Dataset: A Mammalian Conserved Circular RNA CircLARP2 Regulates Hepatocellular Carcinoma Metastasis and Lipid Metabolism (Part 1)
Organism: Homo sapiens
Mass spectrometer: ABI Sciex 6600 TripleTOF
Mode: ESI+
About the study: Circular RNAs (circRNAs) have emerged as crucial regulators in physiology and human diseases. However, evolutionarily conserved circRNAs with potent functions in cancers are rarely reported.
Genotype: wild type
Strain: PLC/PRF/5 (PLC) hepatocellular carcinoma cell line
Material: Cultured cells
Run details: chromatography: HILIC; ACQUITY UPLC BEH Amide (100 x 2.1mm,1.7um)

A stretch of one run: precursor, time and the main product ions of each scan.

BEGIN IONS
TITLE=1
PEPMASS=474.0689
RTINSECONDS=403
129.102 100
199.986 40
212.136 20
230.135 20
244.154 20
299.021 100
299.045 20
299.065 20
323.160 20
359.189 20
END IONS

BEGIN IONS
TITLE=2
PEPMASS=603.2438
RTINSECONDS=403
70.066 100
129.104 50
238.077 50
326.122 50
337.133 50
337.148 50
389.165 50
420.066 50
457.177 50
487.156 50
504.171 50
504.193 50
554.201 50
555.250 50
556.210 50
601.385 100
END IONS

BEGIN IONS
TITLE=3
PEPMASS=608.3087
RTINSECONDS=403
104.053 5
195.074 5
195.092 10
196.086 5
204.093 5
425.109 5
445.256 10
461.004 5
563.248 5
590.258 5
590.275 5
590.299 10
590.333 5
591.279 10
591.307 15
603.213 5
603.244 5
608.318 100
END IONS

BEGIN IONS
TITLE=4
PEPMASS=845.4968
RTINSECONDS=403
184.069 2
717.380 2
828.442 2
828.474 2
842.879 2
845.500 100
END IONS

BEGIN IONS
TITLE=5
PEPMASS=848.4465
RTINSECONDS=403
830.409 5
830.449 5
845.451 10
845.484 10
845.533 15
848.453 100
END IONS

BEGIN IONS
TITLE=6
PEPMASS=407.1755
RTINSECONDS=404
84.039 28
86.093 9
87.052 9
99.054 9
113.068 9
124.037 19
124.043 9
126.056 100
138.043 9
138.058 19
144.056 9
144.066 9
145.053 9
158.089 19
170.036 19
170.049 28
184.074 38
186.091 9
187.064 47
204.074 19
204.087 28
204.103 19
216.022 9
251.935 9
253.969 19
264.091 9
270.115 9
330.149 9
END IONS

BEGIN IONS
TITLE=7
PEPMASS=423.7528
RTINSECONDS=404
70.062 50
84.079 50
86.088 25
88.034 25
88.043 25
120.079 50
129.102 50
130.080 75
130.089 25
147.109 25
148.067 50
218.146 50
244.129 50
277.043 50
304.172 25
401.190 25
417.210 50
418.218 100
418.247 25
419.219 75
END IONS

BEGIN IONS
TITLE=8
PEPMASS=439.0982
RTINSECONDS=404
70.063 44
99.046 29
162.947 15
213.122 29
243.072 15
243.101 15
252.109 15
254.125 15
311.170 15
323.101 15
341.115 44
341.133 15
342.167 15
359.120 15
359.138 29
359.154 15
378.068 15
396.081 44
396.109 44
403.070 15
421.077 74
421.094 100
END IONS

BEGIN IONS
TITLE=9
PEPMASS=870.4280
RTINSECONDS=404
348.062 100
409.119 100
590.009 100
739.330 100
867.700 100
END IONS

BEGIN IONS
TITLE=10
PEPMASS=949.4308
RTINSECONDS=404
789.373 2
844.417 2
870.418 2
946.434 2
946.469 3
946.499 2
949.441 100
END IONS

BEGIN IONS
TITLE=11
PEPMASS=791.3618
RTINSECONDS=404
409.130 2
623.270 2
773.347 2
791.372 100
END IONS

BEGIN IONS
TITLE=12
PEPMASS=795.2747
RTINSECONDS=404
226.068 7
350.046 4
350.057 4
350.081 4
407.900 4
409.136 100
791.361 4
795.267 83
END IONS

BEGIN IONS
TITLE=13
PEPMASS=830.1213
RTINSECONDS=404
70.061 8
104.050 16
409.121 8
435.184 16
436.158 8
461.070 8
483.064 100
483.107 8
563.025 8
702.690 8
718.027 8
761.350 16
761.684 8
808.150 8
808.370 8
END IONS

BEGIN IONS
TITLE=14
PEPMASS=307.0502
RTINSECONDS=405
59.059 100
118.022 50
160.977 50
161.021 50
162.014 50
178.001 50
187.047 100
259.035 50
END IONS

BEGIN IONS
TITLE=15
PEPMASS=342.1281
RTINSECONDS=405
70.065 100
116.066 50
184.072 100
197.060 50
297.087 50
342.131 50
END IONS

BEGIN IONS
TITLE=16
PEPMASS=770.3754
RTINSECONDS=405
195.090 29
315.161 15
425.118 15
758.364 15
770.381 100
END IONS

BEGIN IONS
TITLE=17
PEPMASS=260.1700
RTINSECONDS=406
70.068 67
71.062 67
71.071 33
86.063 67
86.099 33
98.984 100
104.104 67
106.113 33
125.005 67
156.064 33
172.115 33
173.097 33
198.087 33
END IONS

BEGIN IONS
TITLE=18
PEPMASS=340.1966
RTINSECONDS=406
97.024 33
136.054 33
136.061 67
138.051 100
138.066 33
193.107 33
235.111 33
239.106 33
281.114 33
END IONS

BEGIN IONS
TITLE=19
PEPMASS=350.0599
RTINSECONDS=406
72.076 100
END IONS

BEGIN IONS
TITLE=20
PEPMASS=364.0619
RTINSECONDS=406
89.059 100
116.017 50
131.994 50
140.008 50
177.998 50
234.999 50
244.064 50
305.078 50
END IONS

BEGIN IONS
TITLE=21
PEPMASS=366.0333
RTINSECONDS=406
84.043 33
117.029 67
117.043 100
130.043 33
138.051 33
202.054 67
217.989 33
220.070 100
END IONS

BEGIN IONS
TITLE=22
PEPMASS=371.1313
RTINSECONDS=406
70.067 50
97.023 25
110.078 50
111.041 50
129.051 25
136.058 50
143.083 25
156.067 25
157.080 25
167.980 25
172.001 100
175.117 25
266.995 50
354.231 25
END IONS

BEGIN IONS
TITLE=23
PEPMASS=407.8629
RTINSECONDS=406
85.022 50
89.064 50
159.021 50
205.108 50
254.964 100
END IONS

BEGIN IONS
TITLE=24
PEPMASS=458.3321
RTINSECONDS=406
70.062 25
116.063 25
116.075 25
172.102 25
185.163 25
195.114 25
197.095 100
197.119 50
255.139 25
290.146 25
311.007 25
312.172 25
341.248 25
343.156 75
343.174 75
361.173 25
440.250 25
441.209 25
458.329 100
END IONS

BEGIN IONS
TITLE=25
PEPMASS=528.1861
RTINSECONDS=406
213.075 100
298.096 100
298.110 100
329.212 100
END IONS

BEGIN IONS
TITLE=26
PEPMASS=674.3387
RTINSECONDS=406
195.112 33
609.924 33
641.967 33
656.302 33
665.307 33
674.330 100
END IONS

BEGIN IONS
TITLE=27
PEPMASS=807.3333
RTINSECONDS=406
674.640 50
702.341 100
702.370 50
702.639 50
702.709 100
END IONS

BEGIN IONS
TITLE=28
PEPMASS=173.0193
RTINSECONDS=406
70.063 100
80.968 100
98.975 100
END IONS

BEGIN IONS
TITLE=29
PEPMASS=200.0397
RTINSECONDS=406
72.082 100
85.076 33
98.972 100
99.950 33
129.105 33
139.075 33
156.071 33
END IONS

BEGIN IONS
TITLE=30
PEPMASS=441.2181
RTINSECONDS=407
86.097 25
99.056 25
104.104 25
110.064 25
146.983 25
169.129 25
175.122 75
209.079 25
226.064 25
227.092 25
227.113 25
249.079 25
252.142 25
267.087 25
267.126 25
295.153 25
320.037 75
423.182 25
424.203 50
441.215 100
END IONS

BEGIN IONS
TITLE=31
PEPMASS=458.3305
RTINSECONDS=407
70.062 50
100.068 50
183.151 50
185.164 50
197.095 100
282.185 50
295.141 50
311.007 50
343.164 50
END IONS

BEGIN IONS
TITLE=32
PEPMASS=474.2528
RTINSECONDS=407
84.078 8
129.098 100
186.126 16
212.130 8
213.126 8
230.160 32
230.169 8
244.154 8
288.134 8
323.147 8
323.180 32
444.162 8
456.228 8
474.250 24
END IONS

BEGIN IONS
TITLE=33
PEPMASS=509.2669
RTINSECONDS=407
170.097 50
281.114 75
299.138 75
412.226 50
509.273 100
END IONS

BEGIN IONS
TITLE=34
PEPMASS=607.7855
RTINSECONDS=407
178.063 100
195.080 50
326.104 50
326.127 50
591.262 50
607.777 100
END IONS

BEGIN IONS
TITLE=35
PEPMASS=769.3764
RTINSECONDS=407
195.080 50
296.069 50
315.154 50
315.169 100
326.114 50
326.129 100
327.125 50
437.201 50
455.214 100
685.244 100
694.353 50
758.016 50
END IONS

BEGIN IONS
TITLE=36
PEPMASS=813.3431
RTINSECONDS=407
70.066 4
769.316 4
769.355 4
769.383 4
807.368 4
810.821 4
813.352 100
END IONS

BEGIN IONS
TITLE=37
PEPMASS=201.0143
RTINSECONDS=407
43.019 15
70.067 15
71.013 15
80.973 30
98.986 100
98.997 45
122.986 30
END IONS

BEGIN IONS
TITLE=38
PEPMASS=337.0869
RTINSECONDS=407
61.027 7
69.030 7
80.973 7
83.045 7
84.079 7
98.982 100
154.079 7
173.016 21
182.074 7
END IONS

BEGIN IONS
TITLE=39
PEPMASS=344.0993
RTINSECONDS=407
70.062 50
89.053 50
98.980 100
133.084 50
229.072 50
243.050 50
263.144 50
271.067 50
327.069 100
END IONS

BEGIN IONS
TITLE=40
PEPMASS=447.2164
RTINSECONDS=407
203.138 40
203.154 40
429.213 20
447.218 100
END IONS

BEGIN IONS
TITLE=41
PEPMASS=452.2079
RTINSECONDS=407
70.068 50
227.071 50
239.164 25
297.046 25
337.135 50
337.156 50
355.150 100
355.166 50
END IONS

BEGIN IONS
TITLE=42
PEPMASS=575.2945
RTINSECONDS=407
136.054 100
137.064 67
233.082 33
348.067 33
349.064 33
END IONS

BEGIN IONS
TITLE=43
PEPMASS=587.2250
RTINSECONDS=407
168.058 50
204.083 100
587.230 100
END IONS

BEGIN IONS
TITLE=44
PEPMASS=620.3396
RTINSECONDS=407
86.092 100
104.051 100
181.086 100
399.203 100
428.192 100
507.262 100
543.954 100
576.654 100
577.012 100
620.330 100
END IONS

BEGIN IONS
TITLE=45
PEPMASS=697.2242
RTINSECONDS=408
406.137 100
END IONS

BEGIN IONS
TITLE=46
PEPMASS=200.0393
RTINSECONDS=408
70.066 100
85.079 100
98.972 100
129.101 100
END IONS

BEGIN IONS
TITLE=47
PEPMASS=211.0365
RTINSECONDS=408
44.048 14
58.031 7
74.002 7
76.034 7
85.038 100
131.033 7
131.048 7
END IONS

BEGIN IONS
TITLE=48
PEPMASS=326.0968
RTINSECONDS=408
121.031 100
210.109 100
228.112 100
246.136 100
326.094 100
END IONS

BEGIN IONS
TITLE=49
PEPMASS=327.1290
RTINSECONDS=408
98.977 50
110.076 100
155.082 50
156.071 100
156.085 100
195.092 50
229.108 50
230.116 50
END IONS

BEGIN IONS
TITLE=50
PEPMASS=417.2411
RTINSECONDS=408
70.060 40
85.099 20
88.085 20
153.097 20
158.084 20
175.111 20
203.146 20
225.169 20
226.035 20
238.077 40
288.189 20
288.203 20
337.166 20
382.213 20
417.242 100
END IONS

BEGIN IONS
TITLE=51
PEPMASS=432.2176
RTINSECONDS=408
60.053 16
89.061 16
104.101 16
112.089 16
129.094 16
177.108 16
258.101 16
269.132 16
414.202 31
432.223 100
END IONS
